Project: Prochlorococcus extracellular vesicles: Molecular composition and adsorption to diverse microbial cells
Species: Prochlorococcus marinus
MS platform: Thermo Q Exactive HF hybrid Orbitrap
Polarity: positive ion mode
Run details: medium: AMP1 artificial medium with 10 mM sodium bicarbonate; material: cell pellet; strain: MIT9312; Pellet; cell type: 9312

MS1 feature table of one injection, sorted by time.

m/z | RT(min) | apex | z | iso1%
129.091 | 0.04 | 6.1e5 | 1 | 7
109.065 | 0.04 | 6.1e5 | - | -
151.112 | 0.04 | 5.7e5 | - | -
125.060 | 0.04 | 5.6e5 | - | -
143.107 | 0.04 | 5.5e5 | 1 | 10
127.112 | 0.04 | 5.3e5 | - | -
89.060 | 0.04 | 5.2e5 | - | -
97.102 | 0.04 | 4.8e5 | - | -
117.091 | 0.04 | 3.8e5 | - | -
104.050 | 0.04 | 3.7e5 | - | -
169.122 | 0.04 | 3.1e5 | 1 | 12
167.106 | 0.04 | 2.8e5 | - | -
133.065 | 0.04 | 2.8e5 | - | -
111.117 | 0.04 | 2.7e5 | - | -
143.143 | 0.04 | 2.7e5 | - | -
155.143 | 0.04 | 2.1e5 | - | -
133.068 | 0.04 | 1.8e5 | - | -
129.055 | 0.04 | 1.7e5 | - | -
131.107 | 0.04 | 1.5e5 | - | -
117.070 | 0.04 | 1.5e5 | - | -
105.034 | 0.04 | 1.4e5 | - | -
147.044 | 0.04 | 1.4e5 | - | -
131.070 | 0.04 | 1.2e5 | - | -
127.039 | 0.04 | 1.2e5 | - | -
163.039 | 0.04 | 1.2e5 | - | -
159.011 | 0.04 | 1.0e5 | - | -
150.099 | 0.04 | 6.5e4 | - | -
141.091 | 0.06 | 4.1e5 | - | -
157.122 | 0.06 | 2.8e5 | 1 | 11
155.107 | 0.06 | 2.8e5 | - | -
141.127 | 0.06 | 2.5e5 | - | -
129.127 | 0.06 | 2.5e5 | - | -
155.070 | 0.06 | 1.6e5 | - | -
131.049 | 0.06 | 1.2e5 | - | -
151.148 | 0.06 | 1.1e5 | - | -
157.086 | 0.06 | 1.1e5 | - | -
161.060 | 0.06 | 1.0e5 | - | -
159.080 | 0.06 | 9.7e4 | - | -
145.049 | 0.06 | 8.6e4 | - | -
179.143 | 0.06 | 6.5e4 | - | -
